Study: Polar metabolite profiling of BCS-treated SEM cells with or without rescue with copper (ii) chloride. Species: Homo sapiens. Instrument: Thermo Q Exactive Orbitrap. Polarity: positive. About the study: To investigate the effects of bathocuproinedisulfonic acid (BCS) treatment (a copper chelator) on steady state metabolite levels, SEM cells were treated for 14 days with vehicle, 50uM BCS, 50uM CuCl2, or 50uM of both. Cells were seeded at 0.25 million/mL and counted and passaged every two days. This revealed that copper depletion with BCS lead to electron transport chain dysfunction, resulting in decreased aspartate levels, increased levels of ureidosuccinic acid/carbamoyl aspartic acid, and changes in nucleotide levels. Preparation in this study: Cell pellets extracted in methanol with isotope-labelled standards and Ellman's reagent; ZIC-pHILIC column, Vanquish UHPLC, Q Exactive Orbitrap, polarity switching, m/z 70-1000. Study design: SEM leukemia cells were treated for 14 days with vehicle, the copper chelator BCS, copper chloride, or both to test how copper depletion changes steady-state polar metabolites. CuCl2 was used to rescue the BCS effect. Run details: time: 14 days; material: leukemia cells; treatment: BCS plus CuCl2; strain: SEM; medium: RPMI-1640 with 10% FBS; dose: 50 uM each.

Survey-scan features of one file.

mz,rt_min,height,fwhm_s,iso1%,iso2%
186.124,13.97,8.0e4,159,-,-
84.081,13.97,7.9e4,24,-,-
706.363,13.97,6.7e4,44,-,-
155.120,13.97,5.8e4,9,-,-
124.039,13.97,5.4e4,33,-,-
154.124,13.99,3.9e5,18,-,-
136.100,13.99,2.0e5,20,-,-
90.094,13.99,1.8e5,18,-,-
366.213,13.99,1.1e5,12,-,-
779.604,13.99,1.1e5,32,-,-
610.178,13.99,5.8e4,157,-,-
779.694,14.02,7.5e4,36,-,-
710.358,14.04,1.6e5,44,-,-
714.471,14.04,9.2e4,18,-,-
714.721,14.07,2.3e5,27,-,-
199.091,14.07,1.4e5,15,-,-
177.109,14.07,1.2e5,17,-,-
618.194,14.15,8.8e4,27,-,-
659.744,14.17,5.7e4,18,-,-
779.876,14.20,6.4e4,27,-,-
714.638,14.22,2.4e5,23,-,-
714.554,14.22,2.1e5,33,-,-
714.972,14.22,1.4e5,23,-,-
779.512,14.22,9.2e4,35,-,-
136.105,14.22,6.7e4,263,-,-
140.959,14.27,5.2e4,32,-,-
70.065,14.32,1.5e5,6,-,-
779.420,14.32,7.2e4,24,-,-
142.948,14.32,5.7e4,128,-,-
779.329,14.35,7.4e4,32,-,-
766.770,14.35,5.0e4,8,-,-
175.109,14.38,3.1e5,21,-,-
710.502,14.38,9.8e4,24,-,-
712.500,14.38,6.8e4,18,-,-
711.930,14.38,6.3e4,20,-,-
87.104,14.40,7.7e4,29,-,-
173.081,14.40,5.5e4,260,-,-
175.113,14.43,5.0e5,20,-,-
828.753,14.43,6.9e4,15,-,-
391.051,14.45,8.1e4,17,-,-
328.010,14.45,6.6e4,261,-,-
174.149,14.45,5.5e4,76,-,-
421.320,14.45,5.5e4,371,-,-
329.152,14.45,5.4e4,142,-,-
206.067,14.45,5.0e4,75,-,-
70.065,14.48,3.1e5,9,-,-
238.115,14.48,1.4e5,23,-,-
213.075,14.48,9.0e4,18,-,-
304.899,14.48,8.7e4,244,-,-
179.064,14.48,5.6e4,257,-,-
131.129,14.48,5.6e4,24,-,-
262.034,14.48,5.3e4,29,-,-
74.023,14.48,5.3e4,20,-,-
710.072,14.50,3.4e5,71,-,-
218.186,14.50,2.6e5,108,-,-
621.188,14.50,1.4e5,14,-,-
229.091,14.50,1.0e5,20,-,-
235.056,14.50,8.8e4,17,-,-
122.084,14.50,7.7e4,24,-,-
370.166,14.50,7.2e4,18,-,-
386.161,14.50,5.2e4,41,-,-
175.111,14.53,5.5e5,27,-,-
175.125,14.53,4.0e5,29,-,-
219.082,14.53,3.5e5,18,-,-
116.071,14.53,3.4e5,27,-,-
167.103,14.53,2.0e5,26,-,-
185.118,14.53,2.0e5,14,-,-
253.096,14.53,1.7e5,27,-,-
175.106,14.53,1.6e5,20,-,-
185.138,14.53,7.9e4,20,-,-
175.135,14.53,7.4e4,20,-,-
176.249,14.53,6.2e4,21,-,-
263.104,14.53,6.1e4,26,-,-
156.138,14.53,5.1e4,457,-,-
207.109,14.55,2.9e5,20,-,-
386.205,14.55,1.5e5,15,-,-
157.108,14.55,1.2e5,27,-,-
371.211,14.55,9.1e4,15,-,-
259.075,14.55,6.5e4,14,-,-
184.130,14.58,3.5e5,26,-,-
138.105,14.58,2.2e5,24,-,-
709.786,14.58,2.1e5,58,-,-
185.136,14.58,1.7e5,23,-,-
175.132,14.58,1.2e5,18,-,-
179.090,14.58,9.8e4,23,-,-
175.104,14.58,9.5e4,18,-,-
75.075,14.58,9.2e4,26,-,-
202.144,14.58,5.6e4,373,-,-
314.146,14.58,5.4e4,265,-,-
87.079,14.58,5.0e4,20,-,-
237.081,14.60,7.0e4,27,-,-
119.090,14.60,5.5e4,165,-,-
245.233,14.60,5.4e4,49,-,-
185.119,14.63,2.0e5,27,-,-
401.986,14.63,7.4e4,404,-,-
185.134,14.65,1.4e5,27,-,-
462.145,14.65,1.1e5,21,-,-
434.333,14.65,8.4e4,503,-,-
428.035,14.65,7.4e4,12,-,-
322.909,14.78,8.9e4,250,-,-
712.072,14.80,1.0e5,33,-,-
140.959,14.80,5.7e4,156,-,-
828.586,14.83,6.8e4,23,-,-
714.806,14.88,5.1e4,17,-,-
621.690,14.93,1.1e5,41,-,-
100.024,14.93,5.0e4,222,-,-
189.135,15.01,4.1e5,20,-,-
714.638,15.08,5.7e4,23,-,-
827.919,15.14,7.4e4,11,-,-
391.959,15.19,1.0e5,307,-,-
706.219,15.26,5.0e4,17,-,-
278.902,15.29,6.6e4,251,-,-
183.102,15.31,8.3e4,206,-,-
171.101,15.31,6.1e4,57,-,-
124.097,15.31,6.0e4,58,-,-
235.169,15.31,5.2e4,457,-,-
714.555,15.34,7.8e4,11,-,-
618.194,15.34,5.3e4,29,-,-
623.313,15.39,6.2e4,29,-,-
429.999,15.42,7.2e4,18,-,-
711.928,15.42,6.2e4,15,-,-
197.154,15.42,5.1e4,215,-,-
138.091,15.49,2.3e5,511,-,-
113.071,15.49,1.8e5,93,-,-
714.806,15.49,5.3e4,21,-,-
714.722,15.52,7.9e4,29,-,-
311.178,15.57,9.0e4,132,-,-
223.096,15.60,5.5e4,262,-,-
714.472,15.62,6.4e4,23,-,-
621.063,15.65,6.4e4,20,-,-
710.644,15.65,5.6e4,14,-,-
137.096,15.67,6.5e4,457,-,-
212.104,15.70,5.4e4,89,-,-
396.914,15.72,9.8e4,184,-,-
710.502,15.77,6.9e4,58,-,-
382.875,15.80,6.9e4,250,-,-
87.104,15.80,6.8e4,121,-,-
617.818,15.80,6.6e4,96,-,-
100.039,15.80,5.2e4,127,-,-
122.006,15.82,6.2e4,262,-,-
712.214,15.85,9.3e4,80,-,-
161.096,15.88,6.2e4,215,-,-
830.587,15.90,6.4e4,18,-,-
245.194,15.90,5.9e4,113,-,-
400.885,15.93,1.0e5,248,-,-
212.084,16.00,7.2e4,77,-,-
195.088,16.00,5.9e4,232,-,-
253.154,16.00,5.3e4,150,-,-
311.268,16.03,5.3e4,263,-,-
250.051,16.05,1.5e5,173,-,-
112.087,16.13,1.5e5,170,-,-
276.195,16.13,1.0e5,118,-,-
120.066,16.13,7.7e4,184,-,-
173.136,16.13,6.8e4,132,-,-
270.115,16.13,6.1e4,136,-,-
155.118,16.13,5.5e4,144,-,-
230.175,16.13,5.1e4,201,-,-
240.142,16.13,5.0e4,198,-,-
315.174,16.16,6.4e5,113,27,-
241.154,16.16,1.2e5,124,-,-
252.159,16.16,8.7e4,118,-,-
254.175,16.16,8.0e4,109,-,-
436.340,16.16,7.9e4,72,-,-
277.179,16.16,7.9e4,92,-,-
173.117,16.16,7.9e4,210,-,-
360.230,16.16,7.9e4,50,-,-
193.159,16.16,7.3e4,129,-,-
621.063,16.16,6.8e4,18,-,-
189.123,16.16,6.1e4,155,-,-
254.084,16.16,5.4e4,115,-,-
168.102,16.16,5.4e4,152,-,-
166.123,16.16,5.1e4,73,-,-
185.027,16.18,5.5e4,78,-,-
182.077,16.21,6.6e4,230,-,-
710.502,16.21,5.8e4,51,-,-
158.081,16.21,5.4e4,359,-,-
193.134,16.26,1.0e5,129,-,-
160.097,16.26,9.6e4,132,-,-
250.988,16.26,8.2e4,119,-,-
203.062,16.26,7.9e4,93,-,-
139.075,16.26,7.5e4,497,-,-
284.196,16.26,7.3e4,89,-,-
198.124,16.26,7.3e4,110,-,-
95.102,16.26,6.3e4,70,-,-
139.050,16.26,5.9e4,176,-,-
155.107,16.28,1.6e5,518,-,-
117.070,16.28,1.5e5,121,-,-
621.188,16.28,1.5e5,11,-,-
170.117,16.28,1.1e5,492,-,-
712.358,16.28,9.3e4,58,-,-
169.133,16.28,9.0e4,141,-,-
200.128,16.28,7.4e4,146,-,-
828.587,16.28,6.0e4,24,-,-
238.180,16.28,5.4e4,123,-,-
353.206,16.31,6.7e4,109,-,-
186.149,16.31,6.4e4,175,-,-
119.085,16.31,5.9e4,448,-,-
213.094,16.31,5.2e4,89,-,-
359.163,16.33,6.0e4,153,-,-
621.815,16.36,5.6e4,23,-,-
